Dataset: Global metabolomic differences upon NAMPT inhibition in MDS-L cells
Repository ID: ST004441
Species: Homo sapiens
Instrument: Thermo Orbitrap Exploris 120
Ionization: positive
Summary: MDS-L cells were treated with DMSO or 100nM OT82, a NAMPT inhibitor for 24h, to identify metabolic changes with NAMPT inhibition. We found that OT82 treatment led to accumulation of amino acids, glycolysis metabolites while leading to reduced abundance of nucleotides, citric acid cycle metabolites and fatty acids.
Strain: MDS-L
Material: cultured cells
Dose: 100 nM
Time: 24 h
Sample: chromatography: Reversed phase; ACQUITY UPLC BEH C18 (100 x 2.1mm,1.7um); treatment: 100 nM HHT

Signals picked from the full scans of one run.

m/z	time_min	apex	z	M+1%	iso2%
213.983	2.13	3.1e4	-	-	-
241.180	2.13	3.1e4	-	-	-
493.241	2.14	9.4e4	-	-	-
439.209	2.14	8.4e4	-	-	-
763.606	2.14	7.3e4	-	-	-
291.157	2.14	6.8e4	-	-	-
383.243	2.14	6.2e4	-	-	-
225.149	2.14	6.1e4	-	-	-
319.225	2.14	5.6e4	-	-	-
255.232	2.14	4.2e4	-	-	-
196.017	2.14	3.8e4	-	-	-
401.266	2.14	3.8e4	-	-	-
299.183	2.14	3.5e5	1	15	-
329.005	2.14	2.1e5	-	-	-
330.337	2.14	1.5e5	1	18	-
90.008	2.14	1.3e5	-	-	-
314.305	2.14	1.3e5	1	25	-
372.882	2.14	1.1e5	-	-	-
311.185	2.14	9.2e4	-	-	-
297.133	2.14	8.2e4	-	-	-
322.259	2.14	8.0e4	-	-	-
331.002	2.14	5.9e4	3	46	-
302.233	2.14	5.4e4	-	-	-
257.175	2.14	4.6e4	-	-	-
305.209	2.14	3.5e4	-	-	-
153.113	2.14	3.4e4	-	-	-
172.005	2.14	3.0e4	-	-	-
198.185	2.15	3.0e5	-	-	-
304.894	2.15	2.6e5	-	-	-
453.189	2.15	2.0e5	1	24	-
362.926	2.15	2.0e5	-	-	-
327.008	2.15	2.0e5	-	-	-
294.939	2.15	1.4e5	-	-	-
498.902	2.15	7.9e4	-	-	-
225.196	2.15	5.4e4	-	-	-
708.512	2.15	4.7e4	-	-	-
530.390	2.15	4.5e4	-	-	-
358.332	2.15	3.7e4	-	-	-
357.261	2.15	3.1e4	-	-	-
396.332	2.15	3.1e4	-	-	-
253.180	2.15	2.9e4	-	-	-
404.220	2.15	1.0e5	-	-	-
194.154	2.15	7.5e4	-	-	-
262.086	2.15	6.3e4	-	-	-
431.206	2.15	5.0e4	-	-	-
277.201	2.15	4.4e4	-	-	-
823.380	2.16	2.0e5	1	53	-
281.295	2.16	2.5e5	-	-	-
507.256	2.16	1.4e5	-	-	-
254.585	2.16	1.3e5	-	-	-
244.074	2.16	1.3e5	-	-	-
413.196	2.16	4.0e4	-	-	-
143.154	2.16	3.8e4	-	-	-
119.086	2.16	4.6e5	1	11	-
299.149	2.16	4.1e5	-	-	-
135.080	2.16	3.3e5	1	15	-
649.274	2.16	2.7e5	1	62	-
165.076	2.16	2.3e5	-	-	-
495.153	2.16	1.8e5	-	-	-
264.587	2.16	1.7e5	-	-	-
483.249	2.16	1.6e5	-	-	-
573.169	2.16	1.5e5	1	34	-
119.087	2.16	1.4e5	-	-	-
537.119	2.16	1.3e5	-	-	-
462.249	2.16	1.3e5	-	-	-
919.386	2.16	1.3e5	-	-	-
177.055	2.16	1.2e5	-	-	-
236.069	2.16	1.1e5	-	-	-
135.079	2.16	1.0e5	-	-	-
257.580	2.16	8.7e4	-	-	-
234.071	2.16	8.3e4	-	-	-
502.302	2.16	7.9e4	-	-	-
177.127	2.16	7.5e4	-	-	-
277.107	2.16	7.4e4	-	-	-
572.358	2.16	7.0e4	-	-	-
278.093	2.16	6.4e4	-	-	-
484.385	2.16	6.4e4	-	-	-
376.085	2.16	6.1e4	-	-	-
255.195	2.16	6.0e4	-	-	-
264.090	2.16	5.9e4	-	-	-
444.239	2.16	5.5e4	-	-	-
129.055	2.16	5.0e4	-	-	-
474.284	2.16	4.4e4	-	-	-
510.134	2.16	4.4e4	-	-	-
103.131	2.16	3.5e4	-	-	-
515.136	2.17	3.7e5	1	31	15
446.254	2.17	3.5e5	1	29	-
256.582	2.17	2.7e5	2	29	-
271.188	2.17	1.9e5	-	-	-
249.206	2.17	1.2e5	-	-	-
441.674	2.17	8.4e4	-	-	-
709.143	2.17	8.0e4	-	-	-
149.023	2.17	7.8e4	-	-	-
375.134	2.17	7.2e4	-	-	-
551.162	2.17	6.8e4	-	-	-
497.150	2.17	4.5e4	-	-	-
133.064	2.17	4.3e4	-	-	-
295.191	2.17	2.3e5	-	-	-
641.156	2.17	1.4e5	-	-	-
277.096	2.17	1.3e5	-	-	-
473.264	2.17	9.0e4	-	-	-
297.242	2.17	7.4e4	-	-	-
673.093	2.17	6.0e4	-	-	-
277.177	2.17	5.9e4	-	-	-
296.609	2.17	5.4e4	-	-	-
528.411	2.17	5.2e4	-	-	-
81.053	2.17	5.0e4	-	-	-
223.096	2.17	4.6e4	-	-	-
229.141	2.17	3.7e4	-	-	-
340.321	2.18	1.5e5	-	-	-
502.280	2.18	1.1e5	-	-	-
227.201	2.18	4.4e4	-	-	-
172.170	2.18	1.3e5	-	-	-
112.519	2.18	6.1e4	-	-	-
500.277	2.18	4.2e4	-	-	-
400.342	2.19	4.0e5	-	-	-
402.358	2.19	3.8e5	-	-	-
496.155	2.19	4.8e4	-	-	-
99.512	2.19	2.8e5	-	-	-
171.138	2.19	9.3e4	-	-	-
542.427	2.19	5.6e4	-	-	-
158.964	2.20	3.4e5	-	-	-
101.071	2.20	3.3e5	-	-	-
240.269	2.20	2.9e5	-	-	-
205.017	2.20	1.9e5	-	-	-
74.060	2.20	1.4e5	-	-	-
90.008	2.20	1.1e5	-	-	-
77.999	2.20	1.0e5	-	-	-
90.507	2.20	9.9e4	-	-	-
293.172	2.20	7.7e4	-	-	-
209.946	2.20	1.0e5	-	-	-
134.097	2.20	7.9e4	-	-	-
400.266	2.20	6.6e4	-	-	-
134.095	2.20	6.6e4	-	-	-
169.170	2.20	5.4e4	-	-	-
498.401	2.20	5.0e4	-	-	-
211.133	2.20	4.9e4	-	-	-
242.096	2.20	4.5e4	-	-	-
754.536	2.20	1.3e5	-	-	-
168.919	2.20	6.7e4	-	-	-
181.988	2.20	5.3e4	-	-	-
131.035	2.20	5.1e4	-	-	-
164.930	2.20	5.1e4	-	-	-
304.894	2.21	3.0e5	-	-	-
408.293	2.21	1.3e5	-	-	-
180.990	2.21	1.1e5	-	-	-
343.212	2.21	7.9e4	-	-	-
241.272	2.21	5.8e4	-	-	-
426.358	2.21	1.2e5	-	-	-
440.869	2.21	1.0e5	-	-	-
183.988	2.21	1.0e5	-	-	-
92.057	2.21	9.1e4	-	-	-
459.330	2.21	7.4e4	-	-	-
699.632	2.21	6.8e4	-	-	-
92.058	2.21	4.4e4	-	-	-
167.154	2.21	4.1e4	-	-	-
138.995	2.22	7.2e4	-	-	-
278.209	2.22	7.1e4	-	-	-
130.905	2.22	6.8e4	-	-	-
705.585	2.22	4.9e4	-	-	-
429.227	2.22	4.6e4	-	-	-
116.071	2.22	4.3e4	-	-	-
362.853	2.22	4.0e4	-	-	-
163.991	2.22	8.5e4	-	-	-
112.520	2.22	7.0e4	-	-	-
256.227	2.22	6.7e4	-	-	-
451.209	2.23	1.7e5	-	-	-
407.183	2.23	1.2e5	-	-	-
87.004	2.23	5.7e4	-	-	-
408.332	2.23	4.8e4	-	-	-
351.215	2.23	4.3e4	-	-	-
406.748	2.23	3.4e4	-	-	-
158.096	2.23	1.1e5	-	-	-
430.259	2.23	1.1e5	-	-	-
500.380	2.23	6.0e4	-	-	-
235.133	2.23	5.5e4	-	-	-
830.568	2.23	5.1e4	1	52	-
189.070	2.23	5.1e4	-	-	-
718.539	2.23	4.8e4	-	-	-
503.356	2.23	4.4e4	-	-	-
552.286	2.23	3.8e4	-	-	-
393.740	2.23	3.8e4	-	-	-
270.316	2.23	3.6e4	-	-	-
716.560	2.23	3.3e4	-	-	-
728.521	2.23	2.9e4	-	-	-
99.014	2.24	1.6e5	-	-	-
90.008	2.24	9.5e4	-	-	-
456.354	2.24	8.5e4	-	-	-
535.288	2.24	5.1e4	-	-	-
331.189	2.24	5.0e4	-	-	-
722.480	2.24	4.4e4	-	-	-
452.358	2.24	4.2e4	-	-	-
369.261	2.24	4.1e4	-	-	-
140.996	2.24	3.5e4	-	-	-
418.748	2.24	3.1e4	-	-	-
83.060	2.24	4.2e5	-	-	-
337.105	2.24	2.7e5	1	17	-
99.056	2.24	2.5e5	-	-	-
101.071	2.24	1.5e5	-	-	-
328.357	2.24	1.1e5	-	-	-
412.327	2.24	1.0e5	-	-	-
153.113	2.24	9.5e4	-	-	-
80.948	2.24	9.1e4	-	-	-
288.253	2.24	7.0e4	-	-	-
700.466	2.24	6.2e4	-	-	-
155.994	2.24	5.4e4	-	-	-
371.358	2.24	5.2e4	-	-	-
367.332	2.24	4.9e4	-	-	-
209.013	2.24	4.8e4	-	-	-
346.347	2.24	4.7e4	-	-	-
794.606	2.24	3.8e4	-	-	-
172.006	2.24	3.6e4	-	-	-
323.220	2.24	3.6e4	-	-	-
139.963	2.24	3.4e4	-	-	-
330.264	2.25	3.6e5	1	27	-
285.206	2.25	1.9e5	1	15	-
610.185	2.25	7.1e4	1	41	-
574.301	2.25	6.7e4	-	-	-
358.347	2.25	6.3e4	-	-	-
373.256	2.25	6.2e4	-	-	-
417.282	2.25	5.2e4	-	-	-
551.226	2.25	5.2e4	-	-	-
702.944	2.25	5.0e4	2	84	-
502.280	2.25	4.1e4	-	-	-
444.275	2.25	4.0e4	-	-	-
430.841	2.25	3.9e4	-	-	-
180.081	2.25	3.7e4	-	-	-
205.159	2.25	3.7e4	-	-	-
187.148	2.25	3.1e4	-	-	-
302.233	2.25	4.2e5	1	26	-
323.162	2.25	1.1e5	-	-	-
329.230	2.25	1.1e5	-	-	-
658.918	2.25	9.6e4	2	61	-
678.453	2.25	8.9e4	1	45	-
680.931	2.25	8.6e4	2	64	-
223.169	2.25	5.6e4	-	-	-
141.983	2.25	4.6e4	-	-	-
781.556	2.25	4.6e4	-	-	-
286.310	2.25	4.2e4	-	-	-
319.188	2.25	4.2e4	-	-	-
249.182	2.25	4.0e4	-	-	-
230.211	2.25	3.9e4	-	-	-
227.201	2.25	3.0e4	-	-	-
474.285	2.25	1.6e5	-	-	-
159.969	2.25	1.6e5	-	-	-
656.440	2.25	1.1e5	2	67	-
488.301	2.25	7.7e4	-	-	-
446.254	2.25	6.8e4	-	-	-
463.279	2.25	3.1e4	-	-	-
228.196	2.25	3.0e4	-	-	-
414.241	2.26	4.2e5	1	23	-
299.258	2.26	4.6e4	-	-	-
281.247	2.26	4.3e4	-	-	-
465.225	2.26	3.6e4	-	-	-
367.246	2.26	3.1e4	-	-	-
83.061	2.26	4.3e5	-	-	-
391.165	2.26	2.5e5	1	22	-
450.217	2.26	1.9e5	1	19	46
427.141	2.26	1.4e5	-	-	-
193.122	2.26	1.3e5	-	-	-
369.183	2.26	1.3e5	-	-	-
372.882	2.26	1.1e5	-	-	-
386.209	2.26	9.4e4	1	34	-
636.905	2.26	8.1e4	2	66	-
804.552	2.26	6.1e4	1	60	-
429.138	2.26	5.4e4	-	-	-
405.159	2.26	5.1e4	-	-	-
361.233	2.26	5.0e4	-	-	-
321.240	2.26	3.4e4	-	-	-
473.345	2.26	3.3e4	-	-	-
747.610	2.26	3.2e4	-	-	-
165.991	2.26	2.9e4	-	-	-
542.442	2.27	2.1e5	1	37	-
209.154	2.27	1.4e5	-	-	-
199.169	2.27	8.6e4	-	-	-
149.060	2.27	7.4e4	-	-	-
663.454	2.27	7.1e4	-	-	-
634.427	2.27	7.0e4	2	70	-
291.193	2.27	4.6e4	-	-	-
617.369	2.27	4.6e4	-	-	-
639.383	2.27	4.6e4	-	-	-
111.117	2.27	4.4e4	-	-	-
422.186	2.27	4.1e4	-	-	-
182.009	2.27	9.7e4	-	-	-
614.892	2.27	9.1e4	2	84	-
612.414	2.27	8.9e4	2	60	-
424.364	2.27	3.1e4	-	-	-
323.123	2.27	3.1e4	-	-	-
385.293	2.28	3.2e4	-	-	-
502.317	2.28	1.3e5	1	41	-
568.388	2.28	1.3e5	2	53	-
590.401	2.28	1.1e5	2	55	-
592.878	2.28	9.8e4	2	65	-
570.238	2.28	6.8e4	-	-	-
480.244	2.28	3.8e4	-	-	-
542.207	2.28	3.6e4	-	-	-
398.363	2.28	3.5e4	-	-	-
547.163	2.28	3.4e4	-	-	-
457.259	2.28	3.2e4	-	-	-
281.165	2.28	3.0e4	-	-	-
570.865	2.29	1.1e5	2	58	-
90.008	2.29	6.4e4	-	-	-
573.343	2.29	3.5e4	-	-	-
548.852	2.29	1.1e5	2	70	-
444.275	2.29	7.2e4	1	36	-
316.248	2.29	6.0e4	-	-	-
551.330	2.29	4.7e4	2	58	-
416.373	2.29	4.2e4	-	-	-
428.243	2.29	2.9e4	-	-	-
83.061	2.29	3.2e5	-	-	-
546.375	2.29	1.1e5	2	85	-
101.035	2.29	3.3e4	-	-	-
444.251	2.30	1.6e5	1	23	-
524.361	2.30	8.8e4	2	83	-
421.175	2.30	7.6e4	-	-	-
529.317	2.30	5.8e4	2	65	-
548.290	2.30	3.8e4	-	-	-
602.448	2.30	3.8e4	-	-	-
321.204	2.30	2.1e5	1	18	-
327.214	2.30	1.2e5	1	20	-
526.839	2.30	1.2e5	2	62	-
504.826	2.30	1.0e5	2	59	-
502.348	2.30	6.9e4	2	47	-
507.303	2.30	5.5e4	-	-	-
344.280	2.30	4.9e4	-	-	-
350.290	2.30	4.7e4	-	-	-
333.204	2.30	3.9e4	-	-	-
478.236	2.31	4.6e5	1	29	30
251.128	2.31	1.6e5	1	17	-
450.204	2.31	1.0e5	-	-	-
433.178	2.31	9.4e4	-	-	-
558.421	2.31	5.0e4	-	-	-
421.198	2.31	5.0e4	-	-	-
263.128	2.31	5.0e4	-	-	-
385.201	2.31	3.2e4	-	-	-
455.160	2.31	1.2e5	1	24	28
482.813	2.31	7.7e4	2	59	-
519.831	2.31	5.0e4	2	77	-
449.294	2.31	5.0e4	-	-	-
423.157	2.31	4.9e4	-	-	-
480.335	2.31	4.8e4	2	61	-
178.068	2.31	4.0e4	-	-	-
83.061	2.32	4.5e5	-	-	-
99.055	2.32	4.1e5	-	-	-
87.092	2.32	2.8e5	-	-	-
128.118	2.32	2.5e5	-	-	-
140.082	2.32	2.3e5	-	-	-
126.103	2.32	1.6e5	-	-	-
111.092	2.32	1.3e5	-	-	-
123.079	2.32	1.0e5	-	-	-
112.087	2.32	8.9e4	-	-	-
97.076	2.32	8.5e4	-	-	-
163.098	2.32	8.2e4	-	-	-
153.114	2.32	7.8e4	-	-	-
110.071	2.32	6.8e4	-	-	-
514.395	2.32	5.5e4	-	-	-
122.071	2.32	5.4e4	-	-	-
517.354	2.32	4.8e4	2	86	-
167.129	2.32	4.1e4	-	-	-
155.129	2.32	4.1e4	-	-	-
169.145	2.32	3.9e4	-	-	-
70.065	2.32	3.5e4	-	-	-
519.351	2.32	3.2e4	-	-	-
414.228	2.32	4.7e5	1	25	-
419.183	2.32	4.5e5	1	32	-
342.337	2.32	2.5e5	1	26	-
358.368	2.32	1.7e5	1	24	-
284.331	2.32	1.6e5	1	18	-
397.201	2.32	1.3e5	1	28	-
497.818	2.32	1.2e5	2	56	-
495.340	2.32	1.1e5	2	51	-
470.369	2.32	9.4e4	-	-	-
460.800	2.32	7.6e4	2	39	-
342.300	2.32	6.8e4	-	-	-
319.224	2.32	6.2e4	-	-	-
475.324	2.32	5.4e4	-	-	-
440.243	2.32	5.0e4	-	-	-
485.290	2.32	4.8e4	2	78	-
500.296	2.32	4.4e4	-	-	-
470.290	2.32	3.3e4	-	-	-
463.278	2.32	3.2e4	-	-	-
475.805	2.33	1.5e5	2	46	-
473.327	2.33	1.2e5	2	52	-
478.282	2.33	7.4e4	2	47	-
426.343	2.33	5.2e4	-	-	-
435.157	2.33	2.9e4	-	-	-
431.298	2.33	5.6e4	-	-	-
884.595	2.33	3.0e4	-	-	-
453.792	2.34	2.1e5	2	50	-
209.154	2.34	1.4e5	1	12	-
387.272	2.34	1.2e5	1	18	-
451.314	2.34	9.3e4	2	44	-
456.269	2.34	8.7e4	2	43	-
194.154	2.34	4.2e4	-	-	-
343.246	2.34	1.3e5	1	20	-
434.256	2.34	1.1e5	2	46	-
431.779	2.34	1.0e5	2	42	-
840.568	2.34	7.2e4	1	47	-
338.290	2.34	6.3e4	-	-	-
391.165	2.34	5.6e4	-	-	-
